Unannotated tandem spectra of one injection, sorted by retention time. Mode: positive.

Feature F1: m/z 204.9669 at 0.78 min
peak|m/e|I(rel)
1|204.9665|10
2|189.0755|10
3|188.0673|100
4|181.9560|11
5|170.0590|17
6|159.1022|12
7|158.0032|16
8|146.0624|8
9|145.1871|5
10|144.0833|15
11|133.1050|17
12|97.0623|11

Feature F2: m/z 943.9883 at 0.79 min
peak|m/e|I(rel)
1|943.9962|100
2|937.0354|2
3|775.7442|2
4|748.8896|2
5|685.0196|2
6|679.6552|3
7|566.9484|5
8|482.1633|5
9|480.4896|8
10|423.0757|4
11|413.0693|2
12|238.0164|11

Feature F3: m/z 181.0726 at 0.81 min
peak|m/e|I(rel)
1|181.0742|100
2|177.9846|18
3|159.9714|17
4|113.9599|9
5|95.0891|26

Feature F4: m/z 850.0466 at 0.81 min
peak|m/e|I(rel)
1|810.0082|4
2|809.0292|13
3|809.0012|13
4|808.0040|100
5|695.9853|8
6|675.9836|19
7|655.9751|6
8|563.9630|8
9|523.9599|4
10|495.9793|3
11|471.9610|5
12|451.9565|9
13|440.0222|5
14|439.9823|3
15|359.9389|4
16|354.2153|5
17|340.9261|4
18|338.9013|4
19|320.9158|3
20|317.9388|9
21|293.2533|3
22|267.0034|4
23|247.9313|5
24|246.9157|4
25|245.9453|5
26|236.9612|7
27|224.9651|7
28|212.9200|3

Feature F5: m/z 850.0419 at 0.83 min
peak|m/e|I(rel)
1|850.0429|21
2|808.9888|18
3|807.9981|100
4|779.1707|3
5|767.9633|4
6|701.0452|4
7|676.9631|4
8|675.9782|15
9|592.0114|4
10|563.9594|7
11|561.9843|3
12|551.1422|3
13|521.0215|4
14|471.9564|4
15|451.9663|5
16|442.0089|3
17|329.9687|3
18|329.8797|3
19|300.9523|3
20|299.9307|4
21|291.9492|3
22|276.9665|4
23|252.1105|3
24|245.9388|4
25|231.9541|3
26|229.0648|3
27|227.9258|3
28|175.9910|3

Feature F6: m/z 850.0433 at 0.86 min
peak|m/e|I(rel)
1|850.0471|31
2|810.0103|9
3|808.9980|10
4|808.2750|4
5|808.0057|100
6|807.9202|3
7|675.9836|23
8|655.9738|5
9|563.9830|5
10|562.0018|3
11|554.0255|3
12|543.9760|6
13|523.9410|3
14|508.9355|4
15|431.9228|3
16|368.9747|3
17|359.9679|9
18|324.9146|3
19|299.9233|8
20|297.9284|5
21|289.9522|3
22|286.0381|4
23|245.9377|3
24|227.9291|7
25|226.9272|4
26|220.9740|3
27|212.9180|3
28|197.0734|3

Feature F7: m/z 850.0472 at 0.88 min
peak|m/e|I(rel)
1|850.0590|50
2|810.0063|10
3|809.0059|29
4|807.9980|100
5|675.9891|7
6|675.9598|6
7|658.8566|5
8|655.9726|6
9|635.9825|10
10|586.9521|6
11|586.1365|5
12|584.9740|5
13|563.9609|14
14|561.9554|7
15|543.9702|7
16|543.9190|5
17|521.9482|5
18|501.9909|6
19|434.9456|4
20|411.9351|5
21|359.9301|8
22|337.9392|5
23|299.9276|7
24|279.9592|5
25|254.9703|5
26|237.9462|5
27|227.9317|8
28|221.9579|4

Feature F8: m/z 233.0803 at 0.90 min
peak|m/e|I(rel)
1|231.1600|73
2|217.1069|100
3|99.0398|84

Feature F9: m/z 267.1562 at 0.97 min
peak|m/e|I(rel)
1|267.1552|100
2|237.2285|10
3|208.0965|9
4|197.0122|11
5|180.1163|16
6|141.1264|9
7|135.0795|16

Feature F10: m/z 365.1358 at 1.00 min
peak|m/e|I(rel)
1|363.1001|32
2|357.2236|71
3|353.1223|61
4|337.1577|24
5|335.1644|51
6|324.2509|33
7|322.2393|48
8|319.1559|80
9|249.8908|100
10|168.0679|58

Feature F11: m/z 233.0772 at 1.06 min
peak|m/e|I(rel)
1|233.0749|100
2|227.9659|6
3|173.0913|5
4|87.0963|11
5|86.0934|10

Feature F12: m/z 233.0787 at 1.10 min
peak|m/e|I(rel)
1|233.0750|100
2|218.1441|9
3|187.0614|8
4|155.1035|10
5|123.0529|10
6|98.9869|14
7|95.0509|13

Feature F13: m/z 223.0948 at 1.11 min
peak|m/e|I(rel)
1|188.0661|73
2|179.1183|60
3|178.0572|99
4|169.1562|73
5|163.0557|67
6|141.9611|100

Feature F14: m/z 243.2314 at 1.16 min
peak|m/e|I(rel)
1|243.2286|100
2|231.1428|15
3|231.0435|13
4|229.1376|18
5|227.1749|14
6|225.1384|22
7|167.0699|19
8|112.1190|17
9|107.0783|4
10|103.0762|17

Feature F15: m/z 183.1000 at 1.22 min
peak|m/e|I(rel)
1|183.0992|100
2|177.9818|11
3|165.0880|11
4|159.9699|18
5|155.0641|6
6|154.9642|7
7|141.9750|7
8|141.9566|10
9|137.0569|7
10|131.9758|13
11|122.0168|5
12|113.9620|13
13|112.0432|7
14|109.0175|5

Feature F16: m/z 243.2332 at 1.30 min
peak|m/e|I(rel)
1|207.1490|100
2|199.0635|50
3|196.9329|94
4|193.0568|64
5|183.1033|53
6|179.0697|41
7|159.1381|100

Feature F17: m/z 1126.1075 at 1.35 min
peak|m/e|I(rel)
1|1005.9399|2
2|943.9847|4
3|923.0119|14
4|922.9527|5
5|922.5009|6
6|922.0132|43
7|827.4636|4
8|821.4734|4
9|789.9880|4
10|785.2603|4
11|707.6515|4
12|679.4853|5
13|677.9849|4
14|650.1895|6
15|471.8332|4
16|238.9543|7
17|207.1066|8
18|206.1033|33
19|205.0969|100
20|190.9493|3
21|190.0818|5
22|189.0706|12
23|188.0702|54
24|159.0922|7

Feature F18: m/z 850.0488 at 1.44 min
peak|m/e|I(rel)
1|850.0458|40
2|809.9993|4
3|808.9960|24
4|808.0040|100
5|696.0038|7
6|676.9944|5
7|675.9717|15
8|656.0084|4
9|613.9969|3
10|564.9681|3
11|563.9596|7
12|543.9504|5
13|523.9546|4
14|487.1075|5
15|451.9620|3
16|432.9231|3
17|431.9450|4
18|347.9930|4
19|319.9436|4
20|316.8164|3
21|299.9373|8
22|271.9378|4
23|249.9023|4
24|247.9371|5
25|246.9195|4
26|245.9361|8
27|237.9720|4
28|236.9577|7

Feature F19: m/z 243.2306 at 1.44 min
peak|m/e|I(rel)
1|243.2280|100
2|222.1937|18
3|220.1912|23
4|209.1172|23
5|183.0944|21
6|181.1246|6
7|117.0830|12

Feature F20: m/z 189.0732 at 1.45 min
peak|m/e|I(rel)
1|189.0695|25
2|164.9821|93
3|143.1070|89
4|119.0686|100
5|114.0553|77
6|91.0519|43

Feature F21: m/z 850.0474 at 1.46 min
peak|m/e|I(rel)
1|850.0387|49
2|810.0024|5
3|809.0045|28
4|807.9974|100
5|676.9650|3
6|675.9850|20
7|656.9854|6
8|563.9595|4
9|544.9850|3
10|543.9898|4
11|543.9592|3
12|461.2192|4
13|451.9525|7
14|431.9496|5
15|425.0833|4
16|347.9908|4
17|346.9772|4
18|319.9312|4
19|317.9374|3
20|299.9315|7
21|284.1672|4
22|268.9128|4
23|264.9265|3
24|246.9203|7
25|236.9577|6
26|230.0449|5
27|227.9397|3
28|215.9750|3

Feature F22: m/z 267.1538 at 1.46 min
peak|m/e|I(rel)
1|267.1537|100
2|264.9422|6
3|249.2518|9
4|233.2406|13
5|228.2392|19
6|225.1086|16
7|221.0644|5
8|209.1176|17
9|208.8534|12
10|207.0999|21
11|207.0735|13
12|205.1161|18
13|200.0322|4
14|185.1519|12
15|181.1605|9
16|174.1001|18
17|171.1359|14
18|123.1235|7

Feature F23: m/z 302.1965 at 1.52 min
peak|m/e|I(rel)
1|302.1981|100
2|300.2973|17
3|284.3008|12
4|284.0515|9
5|282.1697|17
6|247.0795|9
7|215.0469|16
8|213.1598|23
9|207.0639|14
10|187.0923|5
11|174.0315|11
12|137.0610|34
13|103.0861|18

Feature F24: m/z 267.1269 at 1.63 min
peak|m/e|I(rel)
1|267.1246|100
2|251.2378|18
3|251.1535|19
4|249.1433|21
5|237.2133|16
6|220.1782|18
7|209.1101|5
8|208.0922|13
9|207.0564|14
10|198.1222|20
11|193.0795|19
12|177.1700|18
13|171.1410|22

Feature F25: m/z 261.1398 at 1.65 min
peak|m/e|I(rel)
1|243.2332|24
2|209.0743|11
3|201.2229|15
4|195.1426|37
5|163.1129|21
6|150.0504|37
7|149.0843|30
8|132.0995|100

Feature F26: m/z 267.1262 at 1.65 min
peak|m/e|I(rel)
1|265.1778|90
2|257.1425|75
3|249.1489|66
4|247.1044|100
5|190.1297|85
6|185.1459|85

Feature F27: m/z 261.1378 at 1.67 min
peak|m/e|I(rel)
1|245.1550|40
2|244.0880|52
3|243.2358|74
4|243.1174|50
5|181.1564|73
6|173.1309|69
7|147.1107|67
8|143.0766|41
9|133.1037|73
10|132.1008|100

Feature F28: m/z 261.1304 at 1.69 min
peak|m/e|I(rel)
1|261.1338|100
2|245.1225|6
3|244.1245|12
4|244.0364|7
5|243.2336|11
6|243.1570|11
7|242.1081|8
8|211.0255|8
9|198.1139|8
10|180.9882|11
11|132.1027|6
12|84.0474|8

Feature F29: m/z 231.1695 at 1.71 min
peak|m/e|I(rel)
1|231.1730|100
2|215.0263|7
3|212.9582|5
4|185.1634|9
5|171.1029|9
6|132.1035|9

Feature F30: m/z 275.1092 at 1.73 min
peak|m/e|I(rel)
1|273.2645|45
2|273.1632|65
3|259.1025|59
4|246.1838|91
5|223.1319|47
6|202.0831|84
7|189.0420|26
8|183.1649|45
9|182.0953|58
10|162.0501|100
11|113.0598|16

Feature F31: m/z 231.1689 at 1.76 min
peak|m/e|I(rel)
1|231.1683|100
2|229.2154|9
3|215.1671|11
4|215.1301|6
5|212.9588|10
6|207.9671|9
7|204.9660|6
8|185.1665|9
9|184.0768|12
10|173.0907|5

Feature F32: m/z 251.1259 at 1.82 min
peak|m/e|I(rel)
1|191.0656|100
2|151.9757|100

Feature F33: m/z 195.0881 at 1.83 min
peak|m/e|I(rel)
1|195.1243|8
2|195.0875|100
3|195.0573|6
4|194.1206|18

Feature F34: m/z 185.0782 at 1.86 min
peak|m/e|I(rel)
1|185.0803|100
2|179.9824|22
3|170.0634|29
4|168.0652|6
5|167.1023|27
6|166.1222|24
7|166.0962|40
8|166.0445|6
9|163.1177|37
10|128.0695|30
11|125.0977|21

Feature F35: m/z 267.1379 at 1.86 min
peak|m/e|I(rel)
1|265.1390|100
2|250.1075|44
3|249.1449|48
4|244.9700|32
5|237.1405|51
6|209.1529|51
7|191.1075|40
8|185.0703|43
9|183.0299|19
10|171.1117|49
11|143.1089|83
12|133.0454|53

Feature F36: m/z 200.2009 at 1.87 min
peak|m/e|I(rel)
1|200.1983|100
2|183.1010|21
3|181.0854|42
4|176.9635|24
5|140.1107|59
6|135.0804|25
7|127.0891|24
8|111.0815|42

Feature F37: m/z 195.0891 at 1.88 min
peak|m/e|I(rel)
1|195.0868|100
2|141.9713|9
3|138.0633|6
4|135.0772|6
5|133.0914|10
6|132.1049|8
7|113.9576|8

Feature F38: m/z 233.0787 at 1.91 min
peak|m/e|I(rel)
1|233.0775|100
2|199.1395|15

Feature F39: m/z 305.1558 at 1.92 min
peak|m/e|I(rel)
1|305.1557|100
2|303.1306|4
3|289.1525|13
4|285.2235|10
5|282.7213|6
6|282.2795|5
7|274.0781|14
8|254.0101|19
9|246.1244|20
10|243.1284|18
11|237.9798|9
12|220.1247|21
13|214.1095|15
14|195.1391|19
15|167.1108|18
16|166.0784|13
17|137.0629|30
18|86.0969|5

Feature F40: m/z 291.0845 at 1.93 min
peak|m/e|I(rel)
1|291.0818|89
2|289.1090|7
3|273.1870|6
4|268.9893|8
5|249.0642|7
6|246.9220|7
7|239.2376|5
8|224.0056|10
9|223.9728|5
10|212.1315|13
11|211.0562|7
12|207.0655|18
13|178.0641|10
14|177.0578|7
15|176.0674|6
16|173.0902|6
17|166.0644|9
18|165.0551|35
19|162.0614|8
20|160.0907|7
21|151.0428|6
22|147.0432|15
23|140.0322|4
24|139.0395|100
25|124.0442|7
26|123.0421|51
27|119.0520|6
28|109.1011|7

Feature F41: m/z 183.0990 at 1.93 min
peak|m/e|I(rel)
1|183.1013|100
2|178.9820|18
3|177.9778|19
4|166.0902|9
5|165.0952|5
6|155.1066|12
7|147.0768|17
8|125.0590|12
9|123.0761|3

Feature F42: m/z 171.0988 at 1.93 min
peak|m/e|I(rel)
1|171.0988|100
2|153.1214|13
3|130.1230|12

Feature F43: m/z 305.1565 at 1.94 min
peak|m/e|I(rel)
1|303.1085|32
2|289.1787|28
3|285.1784|37
4|271.1624|51
5|268.1232|23
6|215.0712|49
7|213.1017|11
8|199.9552|17
9|187.1424|65
10|139.0250|34
11|137.0635|100
12|85.0388|27

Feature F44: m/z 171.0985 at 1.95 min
peak|m/e|I(rel)
1|171.0965|100
2|169.0851|7
3|88.9488|9

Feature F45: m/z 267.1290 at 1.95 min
peak|m/e|I(rel)
1|267.1281|100
2|265.1389|7
3|249.2312|12
4|249.1145|7
5|241.1202|9
6|239.1579|8
7|237.2258|7
8|225.1113|10
9|221.1584|13
10|219.2083|10
11|203.9902|6
12|193.0213|4
13|183.1053|14
14|166.0815|11
15|162.1389|11
16|147.1234|10
17|135.1151|9
18|109.0682|8
19|97.1017|11

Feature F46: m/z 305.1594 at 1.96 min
peak|m/e|I(rel)
1|305.1559|100
2|303.2332|17
3|303.1328|9
4|273.1123|16
5|269.1315|18
6|266.9102|10
7|256.1643|8
8|188.0842|12
9|137.0606|15

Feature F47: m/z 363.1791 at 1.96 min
peak|m/e|I(rel)
1|361.1350|13
2|343.0963|22
3|341.1687|11
4|339.2309|6
5|339.2002|8
6|336.2763|16
7|327.0620|16
8|305.2803|20
9|305.2495|17
10|303.6776|5
11|303.1395|100
12|288.1527|14
13|256.0691|25
14|241.0919|16
15|231.0843|17
16|209.1602|27
17|201.0999|34
18|185.0937|16
19|181.0454|13
20|167.8468|5
21|167.0729|29
22|164.0995|20
23|163.9942|16
24|84.0441|10

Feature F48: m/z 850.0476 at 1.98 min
peak|m/e|I(rel)
1|850.0490|62
2|810.0312|7
3|809.0076|21
4|808.0030|100
5|806.0556|4
6|695.9774|4
7|675.9799|12
8|564.9590|5
9|563.9763|5
10|543.9518|7
11|523.9751|5
12|523.9442|4
13|501.1650|6
14|370.1187|4
15|348.9775|5
16|332.0446|4
17|320.9147|4
18|299.9245|6
19|268.9241|5
20|248.9207|6
21|247.9344|5
22|243.0177|5
23|236.9551|4
24|234.9552|4
25|232.9217|5
26|228.9091|8
27|227.9258|4
28|227.0033|5

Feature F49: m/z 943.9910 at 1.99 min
peak|m/e|I(rel)
1|943.9886|100
2|905.4208|3
3|870.1032|5
4|671.3342|4
5|654.2183|5
6|639.1157|9
7|597.1053|3
8|521.1054|5
9|507.8448|2
10|501.1578|6
11|480.1484|6
12|469.2290|5
13|414.0354|3
14|413.1638|7
15|380.9890|5
16|363.1128|7
17|329.0274|7
18|272.9495|12

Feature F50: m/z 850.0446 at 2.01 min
peak|m/e|I(rel)
1|850.0464|28
2|809.9989|9
3|809.0016|23
4|808.0033|100
5|789.9967|4
6|785.2306|4
7|695.9816|4
8|676.9822|6
9|675.9782|10
10|655.9725|7
11|563.9744|11
12|552.0093|4
13|523.9454|5
14|472.9320|4
15|451.9510|6
16|391.9211|4
17|339.9396|6
18|328.9779|5
19|319.9348|4
20|319.0809|5
21|308.9528|5
22|289.0612|4
23|281.1905|5
24|257.9537|4
25|236.9586|4
26|235.9723|5
27|186.0825|6
28|175.9868|5

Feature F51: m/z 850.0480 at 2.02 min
peak|m/e|I(rel)
1|850.0374|39
2|809.0122|30
3|807.9984|100
4|676.9933|5
5|675.9778|12
6|635.9341|4
7|544.0062|4
8|543.9611|12
9|523.9491|6
10|501.1531|7
11|501.0039|4
12|483.4693|4
13|451.9453|5
14|439.9940|4
15|419.1872|4
16|391.9403|8
17|374.1237|4
18|365.1396|4
19|353.0161|4
20|302.9204|4
21|293.0929|4
22|291.0810|7
23|285.0185|4
24|238.9479|4
25|235.0415|5
26|234.9249|5
27|228.1065|4
28|181.0513|4

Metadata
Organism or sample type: Homo sapiens
Acquired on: maXis
Study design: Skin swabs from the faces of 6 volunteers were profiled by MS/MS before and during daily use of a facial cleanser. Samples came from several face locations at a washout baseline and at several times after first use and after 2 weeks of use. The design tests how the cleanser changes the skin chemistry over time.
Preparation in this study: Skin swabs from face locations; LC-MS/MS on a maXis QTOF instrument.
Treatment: Colgate facial cleanser
Time: day 1, 24 hours after first use
Material: facial skin swab
Data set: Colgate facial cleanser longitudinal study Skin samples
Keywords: Facial cleanser, skin, temporal
